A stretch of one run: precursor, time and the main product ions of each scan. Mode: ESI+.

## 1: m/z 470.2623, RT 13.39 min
ms2 = {133.1018: 100, 159.1173: 100, 299.2001: 97, 93.0700: 89, 81.0693: 72, 253.1946: 68, 107.0859: 68, 121.1015: 52, 119.0858: 51, 161.1306: 49, 145.1010: 43, 147.1171: 42, 105.0700: 38, 157.1025: 38, 95.0863: 35, 91.0551: 35, 281.1917: 33, 139.0738: 29}

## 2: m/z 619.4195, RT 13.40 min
ms2 = {583.4158: 100, 283.2039: 80, 565.4075: 54, 584.4176: 52, 227.1428: 47, 245.1538: 31, 566.4068: 25, 601.4167: 21, 215.1420: 19, 281.1895: 18, 284.2113: 18, 301.2157: 17, 161.0958: 16, 213.1254: 16, 173.0939: 15, 229.1571: 15, 241.1561: 14, 159.0822: 13}

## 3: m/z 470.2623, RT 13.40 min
ms2 = {159.1177: 100, 133.1011: 97, 299.2010: 96, 93.0704: 90, 81.0698: 69, 121.1010: 65, 253.1946: 60, 119.0875: 49, 105.0701: 46, 147.1167: 43, 95.0857: 40, 107.0852: 40, 161.1327: 37, 145.1027: 36, 281.1926: 32, 197.1312: 32, 173.1301: 30, 205.1197: 29}

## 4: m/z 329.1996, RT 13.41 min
ms2 = {215.1427: 100, 187.1128: 55, 95.0863: 47, 95.0496: 30, 67.0545: 22, 121.1001: 21, 159.0820: 19, 269.1880: 18, 216.1474: 17, 173.0950: 16, 121.0649: 16, 241.1557: 12, 81.0684: 11, 93.0703: 10, 119.0840: 9, 175.1112: 8, 213.1277: 8, 188.1158: 8}

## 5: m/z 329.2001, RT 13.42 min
ms2 = {215.1426: 100, 187.1134: 52, 95.0861: 43, 95.0496: 28, 67.0541: 20, 121.1016: 19, 269.1896: 16, 121.0655: 12, 216.1475: 11, 159.0790: 11, 241.1611: 10, 173.0969: 10, 159.1140: 10, 171.0809: 9, 81.0693: 9, 93.0704: 9, 105.0704: 9, 213.1280: 8}

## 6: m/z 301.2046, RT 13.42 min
ms2 = {227.1434: 100, 283.2059: 56, 175.1101: 54, 185.0954: 52, 173.0982: 44, 213.1279: 42, 159.0798: 34, 215.1457: 33, 81.0691: 29, 171.0800: 27, 161.0968: 23, 201.1262: 23, 199.1135: 21, 147.0794: 20, 241.1581: 19, 121.0654: 18, 105.0698: 15, 212.1167: 14}

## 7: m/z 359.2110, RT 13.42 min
ms2 = {133.1012: 100, 81.0692: 66, 159.1164: 64, 93.0702: 59, 119.0864: 58, 105.0712: 53, 121.1014: 42, 107.0859: 32, 91.0544: 29, 79.0519: 23, 171.1156: 22, 185.1319: 21, 143.0816: 21, 147.0802: 21, 145.0984: 19, 95.0830: 17, 109.0662: 16, 134.1104: 16}

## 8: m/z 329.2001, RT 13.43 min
ms2 = {215.1425: 100, 187.1121: 75, 95.0868: 48, 95.0487: 31, 216.1478: 28, 121.1002: 23, 67.0547: 20, 269.1864: 19, 159.0819: 18, 121.0649: 18, 241.1577: 15, 93.0715: 12, 213.1292: 11, 81.0698: 10, 188.1127: 9, 71.0488: 8, 161.1360: 8, 119.0867: 8}

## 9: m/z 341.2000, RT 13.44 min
ms2 = {281.1902: 100, 282.1938: 27, 239.1402: 12, 299.2006: 8, 225.1285: 8, 238.1334: 6}

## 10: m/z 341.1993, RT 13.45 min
ms2 = {281.1897: 100, 282.1932: 18, 239.1415: 12, 299.2011: 8, 238.1335: 6, 240.1476: 4}

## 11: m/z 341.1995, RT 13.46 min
ms2 = {281.1898: 100, 282.1919: 27, 239.1434: 15, 299.1976: 11, 238.1331: 7, 283.1935: 6, 225.1276: 5, 300.2013: 4}

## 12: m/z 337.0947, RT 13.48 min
ms2 = {135.0447: 100, 289.0845: 50, 185.0583: 27, 261.0913: 26, 277.0916: 20, 249.0899: 14, 266.0501: 14, 267.0640: 14, 231.0838: 14, 161.0990: 13, 187.0770: 13, 215.0717: 12, 136.0485: 12, 279.0590: 12, 173.0580: 10, 238.0536: 10, 259.0819: 10, 283.2042: 10}

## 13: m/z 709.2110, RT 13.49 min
ms2 = {233.0804: 100, 203.0700: 52, 173.0597: 46, 135.0452: 32, 337.1055: 24, 234.0856: 15, 185.0600: 11, 204.0763: 7, 174.0636: 7, 319.0968: 6, 187.0756: 6, 307.0942: 6, 338.1111: 5, 215.0677: 4}

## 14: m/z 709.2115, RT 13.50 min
ms2 = {233.0818: 100, 203.0701: 70, 173.0603: 68, 135.0438: 35, 337.1050: 23, 234.0849: 16, 185.0611: 10, 204.0739: 9, 319.0960: 8, 174.0646: 6, 307.0945: 6, 136.0464: 6, 338.1072: 6, 151.0413: 5, 215.0686: 5, 187.0770: 5}

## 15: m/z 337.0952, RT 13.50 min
ms2 = {135.0444: 100, 289.0818: 38, 185.0586: 29, 266.0520: 24, 261.0882: 19, 237.0553: 17, 209.0621: 13, 173.0587: 11, 157.0637: 11, 259.0712: 10, 231.0865: 9, 267.0632: 9, 203.0886: 9, 227.1395: 9, 187.0741: 9, 277.0825: 9, 262.0903: 8, 304.0742: 7}

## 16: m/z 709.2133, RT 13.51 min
ms2 = {233.0806: 100, 173.0598: 60, 203.0705: 59, 135.0435: 33, 337.1080: 25, 234.0840: 11, 185.0618: 9, 204.0754: 9, 174.0614: 6, 319.0933: 6, 307.0973: 6, 187.0748: 5, 151.0416: 5, 215.0706: 4, 338.1084: 4}

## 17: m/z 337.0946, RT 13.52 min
ms2 = {135.0431: 100, 289.0853: 30, 185.0578: 30, 237.0539: 26, 267.0602: 23, 290.0897: 19, 231.0837: 17, 157.0669: 14, 136.0480: 13, 249.0875: 13, 319.0940: 12, 209.0617: 12, 215.0648: 11, 187.0747: 11, 266.0601: 11, 71.0476: 10, 203.1236: 9, 304.0663: 9}

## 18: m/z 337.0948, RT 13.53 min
ms2 = {135.0434: 100, 289.0860: 49, 266.0548: 25, 261.0910: 24, 185.0592: 21, 231.0777: 21, 136.0492: 21, 249.0944: 16, 267.0633: 13, 149.0587: 13, 187.0737: 12, 319.0921: 12, 277.0880: 10, 237.0671: 10, 197.0591: 8, 215.0747: 8, 259.0728: 8, 81.0702: 8}

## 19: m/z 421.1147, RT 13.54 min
ms2 = {105.0708: 100, 243.0671: 31, 153.0201: 28, 289.0706: 21, 271.0616: 19, 135.0446: 18, 149.0264: 11, 91.0527: 11, 215.0712: 8, 272.0562: 7, 392.2750: 7, 133.0639: 6, 196.0505: 6, 237.1473: 6, 92.0631: 6, 131.0499: 5, 289.1215: 5, 244.0788: 5}

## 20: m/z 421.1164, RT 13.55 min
ms2 = {105.0700: 100, 243.0638: 41, 271.0623: 24, 153.0165: 22, 289.0708: 16, 215.0748: 15, 106.0749: 9, 135.0429: 7, 149.0250: 6, 91.0556: 5, 272.0663: 4}

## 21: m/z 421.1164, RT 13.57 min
ms2 = {105.0707: 100, 243.0653: 50, 153.0171: 40, 271.0609: 25, 289.0668: 19, 149.0246: 12, 106.0736: 12, 215.0689: 10, 244.0710: 9, 135.0470: 8, 133.0662: 5, 107.0493: 4}

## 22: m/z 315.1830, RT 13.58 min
ms2 = {215.1415: 100, 187.1115: 83, 95.0863: 62, 121.1017: 61, 159.1162: 35, 105.0697: 26, 67.0561: 25, 161.1296: 25, 159.0809: 22, 133.0990: 21, 188.1154: 21, 95.0470: 20, 269.1875: 20, 216.1463: 19, 81.0683: 19, 119.0866: 18, 93.0711: 17, 172.0871: 16}

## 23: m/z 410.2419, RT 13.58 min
ms2 = {161.1319: 100, 159.1153: 64, 135.1165: 34, 269.1897: 34, 119.0858: 32, 287.1995: 27, 93.0690: 26, 105.0700: 25, 121.1024: 23, 81.0722: 20, 107.0834: 17, 315.1943: 17, 145.0989: 17, 162.1357: 16, 95.0885: 13, 297.1850: 13, 215.1430: 11, 157.0997: 10}

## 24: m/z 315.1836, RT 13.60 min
ms2 = {215.1430: 100, 187.1124: 91, 95.0860: 73, 159.1157: 42, 67.0544: 32, 95.0491: 28, 119.0844: 27, 159.0804: 26, 121.0653: 26, 121.1016: 26, 105.0706: 24, 81.0698: 22, 93.0693: 20, 173.0948: 18, 131.0848: 17, 269.1889: 16, 216.1480: 16, 161.1315: 16}

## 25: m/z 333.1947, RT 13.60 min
ms2 = {107.0856: 100, 105.0695: 80, 135.1163: 70, 93.0693: 69, 121.1023: 66, 119.0856: 65, 81.0708: 54, 161.1327: 51, 95.0857: 45, 159.1154: 38, 79.0542: 36, 133.0995: 32, 145.1017: 28, 123.1146: 25, 147.0832: 25, 131.0848: 23, 269.1905: 23, 159.0816: 20}

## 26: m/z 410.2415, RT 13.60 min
ms2 = {161.1320: 100, 159.1167: 71, 119.0852: 37, 135.1171: 33, 269.1891: 32, 81.0694: 31, 105.0688: 29, 287.1999: 27, 315.1949: 25, 121.1016: 21, 107.0844: 17, 157.1002: 15, 133.1006: 15, 297.1923: 14, 162.1358: 14, 95.0849: 13, 215.1400: 12, 145.1009: 11}

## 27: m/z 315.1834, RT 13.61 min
ms2 = {215.1427: 100, 187.1117: 99, 95.0856: 73, 121.1001: 34, 159.1168: 28, 95.0503: 28, 67.0538: 26, 161.1320: 26, 159.0806: 26, 121.0658: 24, 93.0695: 22, 216.1477: 19, 119.0843: 19, 105.0698: 18, 269.1895: 18, 81.0708: 17, 188.1172: 15, 175.1123: 13}

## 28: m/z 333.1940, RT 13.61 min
ms2 = {107.0856: 100, 121.1015: 76, 135.1167: 62, 105.0710: 56, 93.0697: 55, 161.1316: 54, 119.0873: 36, 133.1009: 33, 159.1184: 30, 95.0857: 28, 81.0703: 23, 121.0650: 22, 123.1155: 21, 131.0858: 18, 79.0548: 18, 157.0994: 16, 91.0535: 15, 109.1028: 15}

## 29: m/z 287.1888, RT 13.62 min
ms2 = {159.1179: 100, 145.1028: 33, 105.0702: 33, 133.1013: 25, 81.0685: 23, 147.1163: 20, 185.1329: 19, 173.1345: 17, 143.0871: 16, 131.0833: 16, 107.0852: 15, 157.1012: 15, 171.1213: 15, 187.1481: 14, 160.1205: 14, 119.0854: 14, 175.1488: 13, 95.0870: 12}

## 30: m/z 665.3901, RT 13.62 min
ms2 = {315.1960: 100, 161.1320: 80, 287.2006: 63, 629.3726: 56, 601.3754: 48, 159.1177: 45, 297.1841: 38, 630.3773: 35, 647.3965: 34, 583.3668: 33, 602.3895: 31, 555.3782: 30, 269.1903: 28, 611.3724: 28, 271.2063: 27, 316.1979: 25, 565.3575: 23, 215.1467: 22}

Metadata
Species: Eremophila acrida
Instrument: micrOTOF-Q II
Phylogenetic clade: h12
Material: leaf extract
Setting: eremean
Study: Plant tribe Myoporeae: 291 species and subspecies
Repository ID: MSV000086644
